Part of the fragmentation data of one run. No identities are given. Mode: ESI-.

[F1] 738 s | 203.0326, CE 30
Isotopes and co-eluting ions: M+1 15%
[59.0137, 3] [97.0291, 3] [121.0295, 100] [160.8927, 3]
[203.0346, 3]

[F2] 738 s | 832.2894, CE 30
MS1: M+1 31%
[58.9290, 4] [59.0137, 100] [97.0276, 5] [140.0442, 4]
[282.2802, 30] [283.2637, 6] [341.2569, 4] [463.6944, 4]
[471.8727, 4] [473.7418, 4] [540.9459, 4] [546.7148, 5]

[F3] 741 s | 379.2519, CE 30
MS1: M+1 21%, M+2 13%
[71.6455, 3] [283.2643, 100]

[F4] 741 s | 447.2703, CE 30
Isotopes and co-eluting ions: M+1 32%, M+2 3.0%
[59.0137, 35] [97.0292, 2] [141.0170, 30] [283.2643, 100]
[365.2674, 64]

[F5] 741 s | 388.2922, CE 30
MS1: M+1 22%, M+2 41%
[103.0246, 2] [104.0210, 100] [283.2644, 76] [284.2680, 5]

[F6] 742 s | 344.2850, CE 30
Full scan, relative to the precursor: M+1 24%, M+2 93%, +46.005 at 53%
[97.0322, 2] [283.2643, 100] [284.2678, 7]

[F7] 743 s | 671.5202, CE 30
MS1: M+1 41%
[59.0138, 5] [97.0258, 3] [97.0316, 8] [283.2645, 100]
[365.2673, 50] [589.5185, 19]

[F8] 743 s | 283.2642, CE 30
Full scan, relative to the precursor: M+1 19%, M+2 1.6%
[283.2643, 100]

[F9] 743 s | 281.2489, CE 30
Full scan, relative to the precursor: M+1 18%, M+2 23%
[97.0281, 1] [281.2486, 100]

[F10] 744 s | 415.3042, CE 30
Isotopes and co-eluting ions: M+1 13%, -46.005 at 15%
[59.0138, 3] [97.0298, 5] [104.0211, 13] [105.0172, 94]
[131.0164, 8] [283.2656, 18] [309.2801, 100] [310.2834, 13]
[333.2799, 8]

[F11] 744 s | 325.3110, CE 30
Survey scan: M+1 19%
[97.0327, 2] [106.1120, 1] [183.0122, 2] [201.2430, 1]
[212.0517, 1] [251.1671, 1] [325.3110, 100]

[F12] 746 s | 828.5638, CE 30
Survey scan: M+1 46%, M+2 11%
[78.9591, 21] [97.0322, 18] [127.9297, 5] [152.9958, 29]
[221.0730, 6] [223.0018, 17] [241.0124, 52] [241.2174, 96]
[254.2229, 6] [281.2479, 12] [282.2525, 6] [288.2925, 100]
[377.2094, 15] [417.9321, 5] [539.2609, 8] [828.5648, 90]

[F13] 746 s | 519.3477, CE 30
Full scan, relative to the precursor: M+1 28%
[95.0130, 4] [97.0277, 8] [113.0144, 5] [113.8657, 5]
[117.1105, 6] [212.2548, 5] [459.3273, 100]

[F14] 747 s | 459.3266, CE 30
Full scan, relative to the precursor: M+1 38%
[51.0360, 1] [51.0387, 6] [97.0272, 1] [97.0341, 1]
[175.0217, 1] [403.2647, 1] [459.3269, 100]

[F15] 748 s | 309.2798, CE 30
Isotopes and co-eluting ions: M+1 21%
[73.0065, 1] [309.2801, 100]

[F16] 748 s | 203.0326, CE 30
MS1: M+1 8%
[59.0138, 4] [97.0292, 2] [121.0296, 100] [160.8926, 2]
[203.0340, 2]

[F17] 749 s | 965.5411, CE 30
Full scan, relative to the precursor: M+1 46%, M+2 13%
[68.9604, 4] [78.9591, 25] [96.9697, 5] [97.0276, 3]
[152.9957, 23] [223.0012, 13] [241.0119, 51] [255.2315, 4]
[259.0217, 3] [259.2426, 4] [281.2484, 74] [297.0383, 6]
[303.2334, 44] [307.9124, 3] [315.0527, 4] [417.2415, 14]
[521.5656, 3] [579.2910, 12] [777.1650, 3] [883.5384, 100]
[899.8465, 3] [922.9434, 4]

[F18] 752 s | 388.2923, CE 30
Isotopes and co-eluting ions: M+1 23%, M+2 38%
[64.0480, 3] [72.0537, 23] [94.0958, 3] [97.0279, 6]
[97.0334, 6] [104.0209, 100] [119.9813, 4] [141.0176, 3]
[239.2252, 4] [254.9034, 3] [283.2645, 89] [323.7550, 4]

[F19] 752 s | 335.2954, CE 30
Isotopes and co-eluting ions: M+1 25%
[97.0282, 1] [335.2956, 100]

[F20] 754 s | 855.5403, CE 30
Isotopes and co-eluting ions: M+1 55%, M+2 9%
[97.0323, 2] [123.1338, 2] [152.9959, 4] [281.2487, 100]
[282.2526, 2] [773.5367, 29]

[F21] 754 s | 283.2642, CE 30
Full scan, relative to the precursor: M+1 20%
[283.2643, 100] [283.3282, 1]

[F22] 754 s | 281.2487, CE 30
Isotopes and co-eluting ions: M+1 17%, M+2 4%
[97.0287, 2] [281.2486, 100]

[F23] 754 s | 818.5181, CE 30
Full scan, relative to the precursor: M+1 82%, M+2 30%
[59.0137, 100] [78.9594, 2] [97.0316, 5] [141.0170, 96]
[191.8921, 2] [198.1607, 3] [214.7792, 2] [281.2483, 4]
[372.3035, 3] [408.2594, 3] [500.5088, 2] [584.9617, 3]
[616.3856, 3] [813.2682, 3]

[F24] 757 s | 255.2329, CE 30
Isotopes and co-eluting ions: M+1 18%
[97.0293, 1] [255.2331, 100]

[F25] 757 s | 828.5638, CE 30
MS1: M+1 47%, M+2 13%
[78.9591, 20] [97.0271, 28] [97.0336, 20] [152.9958, 53]
[200.9073, 28] [223.0010, 17] [241.0121, 46] [241.2174, 99]
[255.1517, 13] [288.2920, 100] [377.2079, 16] [378.8613, 11]
[539.2607, 13] [542.4393, 12] [548.9157, 13] [672.3679, 13]
[828.5699, 93]

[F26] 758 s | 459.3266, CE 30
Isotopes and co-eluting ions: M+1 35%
[51.0360, 1] [51.0387, 6] [97.0263, 1] [97.0330, 2]
[403.2669, 1] [459.3270, 100]

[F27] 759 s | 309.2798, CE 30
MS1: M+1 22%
[73.0029, 1] [309.2800, 100]

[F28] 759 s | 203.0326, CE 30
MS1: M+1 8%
[59.0137, 4] [121.0296, 100] [160.8927, 3]

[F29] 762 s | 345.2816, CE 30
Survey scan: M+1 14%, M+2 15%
[283.2644, 100] [284.2683, 5]

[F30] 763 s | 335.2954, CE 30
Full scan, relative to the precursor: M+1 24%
[97.0282, 2] [202.0924, 1] [335.2956, 100]

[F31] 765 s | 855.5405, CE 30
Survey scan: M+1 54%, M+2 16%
[97.0306, 4] [152.9962, 5] [242.8532, 2] [281.2486, 100]
[401.8271, 2] [773.5330, 26]

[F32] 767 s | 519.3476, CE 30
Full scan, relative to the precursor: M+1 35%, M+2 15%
[51.0385, 5] [59.0138, 3] [91.0575, 3] [97.0317, 14]
[146.9558, 3] [217.0548, 3] [459.2618, 4] [459.3270, 100]

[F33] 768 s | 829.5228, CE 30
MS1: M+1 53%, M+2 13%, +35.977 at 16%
[59.0137, 20] [72.0085, 4] [78.9591, 8] [80.1119, 4]
[83.0616, 4] [84.9704, 4] [85.9951, 4] [97.0264, 10]
[97.0336, 14] [99.1386, 4] [141.0171, 23] [152.9954, 6]
[171.0066, 5] [233.0699, 5] [253.2173, 5] [255.2333, 56]
[261.2711, 5] [281.2483, 100] [356.3774, 5] [627.5493, 4]
[747.5168, 72]

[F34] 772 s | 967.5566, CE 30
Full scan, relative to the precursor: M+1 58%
[78.9590, 21] [96.9699, 5] [97.0287, 2] [152.9959, 17]
[223.0013, 11] [241.0121, 45] [259.0217, 5] [259.2432, 3]
[281.2474, 7] [283.2645, 68] [297.0395, 6] [303.2330, 45]
[305.2479, 6] [315.0490, 5] [419.2563, 16] [581.3109, 14]
[599.3204, 4] [601.2771, 3] [885.5527, 100]

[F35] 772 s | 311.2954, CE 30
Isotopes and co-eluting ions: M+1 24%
[183.0125, 1] [311.2956, 100]

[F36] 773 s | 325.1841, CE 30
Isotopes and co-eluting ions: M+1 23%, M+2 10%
[59.0137, 2] [79.0778, 1] [97.0262, 2] [97.0330, 3]
[183.0117, 3] [201.8341, 1] [286.7517, 1] [325.1843, 100]

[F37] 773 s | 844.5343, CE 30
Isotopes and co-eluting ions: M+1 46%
[59.0137, 100] [78.9591, 12] [97.0280, 7] [97.0336, 6]
[141.0170, 93] [198.0401, 6] [281.2512, 7] [844.5284, 7]

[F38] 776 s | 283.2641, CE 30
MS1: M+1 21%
[97.0286, 1] [283.2643, 100]

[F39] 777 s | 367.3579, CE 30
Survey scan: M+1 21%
[72.7988, 1] [97.0297, 1] [367.3581, 100]

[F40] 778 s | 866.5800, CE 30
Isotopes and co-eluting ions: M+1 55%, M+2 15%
[72.0364, 12] [78.9591, 8] [97.0296, 5] [119.0259, 3]
[125.0973, 37] [129.0920, 6] [153.1275, 4] [157.1235, 11]
[168.0430, 7] [171.1028, 58] [187.0971, 6] [197.1187, 6]
[199.1341, 20] [201.1130, 23] [215.1301, 4] [224.0700, 6]
[229.1446, 5] [255.2332, 100] [283.2632, 4] [313.3417, 3]
[472.2131, 3] [564.7731, 3]

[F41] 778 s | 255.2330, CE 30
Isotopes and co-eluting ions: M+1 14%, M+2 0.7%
[97.0315, 1] [255.2331, 100]

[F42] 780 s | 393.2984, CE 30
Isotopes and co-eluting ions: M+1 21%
[59.0137, 10] [97.0285, 7] [202.2543, 2] [283.2647, 3]
[311.1699, 3] [311.2957, 100] [393.2984, 23]

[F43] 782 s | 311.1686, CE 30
[97.0336, 12] [311.1704, 100]

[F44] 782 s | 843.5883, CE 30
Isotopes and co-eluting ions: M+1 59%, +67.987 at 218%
[59.0137, 86] [78.9592, 5] [141.0170, 100] [168.0432, 5]
[687.5489, 7]

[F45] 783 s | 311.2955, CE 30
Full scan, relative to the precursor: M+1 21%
[97.0287, 1] [311.2956, 100]

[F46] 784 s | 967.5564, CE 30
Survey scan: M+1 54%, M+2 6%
[78.9592, 20] [88.0511, 6] [97.0286, 28] [139.8837, 5]
[152.9958, 26] [223.0011, 7] [241.0124, 58] [265.1479, 9]
[269.2589, 5] [283.2646, 69] [297.0368, 7] [303.2326, 53]
[378.4637, 5] [419.2583, 16] [466.1885, 6] [581.3073, 15]
[599.3199, 7] [655.2872, 7] [885.5527, 100] [945.5192, 7]

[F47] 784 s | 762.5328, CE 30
[59.0137, 5] [78.9591, 57] [97.0289, 4] [122.9853, 2]
[168.0432, 56] [169.0472, 7] [227.2017, 2] [253.2172, 5]
[687.5452, 8] [688.5502, 100]

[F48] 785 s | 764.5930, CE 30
[59.0137, 19] [61.9883, 11] [78.9591, 6] [168.0432, 7]
[224.0690, 3] [227.2018, 91] [255.2332, 100] [452.2799, 2]
[690.5074, 34]

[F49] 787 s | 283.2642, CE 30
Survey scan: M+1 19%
[97.0318, 1] [283.2643, 100]

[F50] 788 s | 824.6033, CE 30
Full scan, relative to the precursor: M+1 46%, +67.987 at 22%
[59.0137, 11] [78.9590, 9] [97.0300, 2] [121.0295, 7]
[152.9964, 2] [168.0429, 6] [227.2018, 100] [255.2330, 40]
[283.2658, 6] [688.5510, 5] [723.4890, 3] [750.4445, 3]
[750.5696, 33]

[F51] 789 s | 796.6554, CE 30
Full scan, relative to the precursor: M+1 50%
[59.0138, 7] [78.9591, 70] [97.0289, 3] [122.9854, 4]
[168.0432, 75] [338.8414, 2] [377.2476, 4] [405.2756, 2]
[722.6182, 100]

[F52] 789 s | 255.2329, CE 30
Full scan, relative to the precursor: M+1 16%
[97.0332, 1] [255.2331, 100]

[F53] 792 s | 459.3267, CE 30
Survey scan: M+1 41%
[51.0361, 1] [51.0387, 5] [97.0331, 2] [120.8705, 1]
[191.0330, 1] [350.9964, 1] [362.8007, 1] [403.2669, 1]
[459.3270, 100]

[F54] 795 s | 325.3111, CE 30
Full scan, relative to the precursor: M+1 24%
[97.0287, 1] [183.0126, 1] [325.3113, 100]

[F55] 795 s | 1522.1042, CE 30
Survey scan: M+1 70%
[152.9957, 10] [168.0433, 3] [224.0692, 2] [227.2019, 17]
[253.2174, 80] [255.2330, 35] [281.2485, 40] [282.2519, 3]
[283.2643, 18] [284.2676, 9] [419.2573, 4] [420.2610, 2]
[438.2704, 2] [480.3097, 3] [701.5164, 5] [702.5177, 8]
[703.5190, 4] [716.5247, 100] [788.5475, 6] [789.5494, 11]
[790.5553, 11]

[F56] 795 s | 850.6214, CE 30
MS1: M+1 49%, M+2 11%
[59.0137, 28] [78.9592, 15] [97.0290, 9] [152.9958, 6]
[227.2017, 90] [253.2175, 100] [255.2326, 36] [281.2486, 42]
[283.2650, 16] [540.3705, 5] [776.5854, 84]

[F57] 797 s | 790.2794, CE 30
[59.0138, 33] [78.9591, 4] [97.0325, 3] [152.9960, 3]
[168.0433, 3] [224.0693, 2] [227.2018, 17] [253.2175, 100]
[255.2331, 47] [281.2486, 28] [283.2631, 2] [284.2662, 2]
[480.3100, 2] [716.5251, 35]

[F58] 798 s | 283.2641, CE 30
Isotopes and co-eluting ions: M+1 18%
[97.0310, 1] [283.2644, 100]

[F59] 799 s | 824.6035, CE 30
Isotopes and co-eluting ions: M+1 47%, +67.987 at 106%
[59.0139, 9] [68.9510, 3] [78.9593, 9] [97.0327, 13]
[121.0294, 3] [168.0442, 4] [227.2018, 100] [227.2243, 6]
[255.2327, 35] [275.0573, 3] [283.2650, 5] [303.2324, 4]
[399.8445, 3] [440.2324, 3] [750.5706, 29] [769.2564, 3]
[769.5787, 4]

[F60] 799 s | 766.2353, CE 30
[59.0138, 26] [78.9590, 5] [168.0435, 8] [174.8426, 4]
[227.2017, 69] [228.2057, 48] [229.2086, 10] [253.2177, 97]
[255.2331, 100] [255.2584, 9] [256.2371, 53] [256.2636, 7]
[257.2396, 18] [281.2480, 24] [691.5064, 5] [692.5131, 44]
[716.5208, 30]

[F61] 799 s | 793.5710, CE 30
[59.0137, 14] [61.0180, 2] [61.9883, 100] [78.9591, 2]
[97.0290, 11] [227.2016, 4] [228.2054, 2] [229.2073, 4]
[253.2178, 27] [254.2211, 32] [255.2260, 19] [256.2373, 12]
[257.2397, 6] [281.2482, 6] [282.2523, 9] [283.2552, 3]
[719.5328, 15]

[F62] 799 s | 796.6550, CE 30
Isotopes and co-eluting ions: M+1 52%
[59.0137, 5] [61.9884, 4] [78.9591, 62] [97.0308, 17]
[168.0432, 65] [201.1565, 3] [377.7206, 4] [640.2913, 3]
[646.6577, 3] [722.6187, 100]

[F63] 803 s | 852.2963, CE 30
[59.0138, 14] [78.9594, 3] [97.0298, 8] [121.0296, 100]
[125.0975, 5] [171.1025, 8] [201.1134, 4] [202.1283, 3]
[227.2014, 3] [253.2169, 13] [255.2331, 9] [281.2473, 3]
[716.5251, 3]

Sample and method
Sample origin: Mus musculus
Acquired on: Thermo Q Exactive Plus Orbitrap
Study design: Mouse N2A cells lacking Piezo1 were transfected with an empty tdTomato vector (mock), TMEM120A or TMEM120B. Lipid profiles were compared to test whether TMEM120A changes cellular lipid content, which could explain its inhibition of PIEZO2 channels.
Strain: N2A Piezo1 knockout cell line
Time: 48 hours after transfection
Material: Neuro2A cells
Method: negative ionization, reversed phase lipidomics
Sample: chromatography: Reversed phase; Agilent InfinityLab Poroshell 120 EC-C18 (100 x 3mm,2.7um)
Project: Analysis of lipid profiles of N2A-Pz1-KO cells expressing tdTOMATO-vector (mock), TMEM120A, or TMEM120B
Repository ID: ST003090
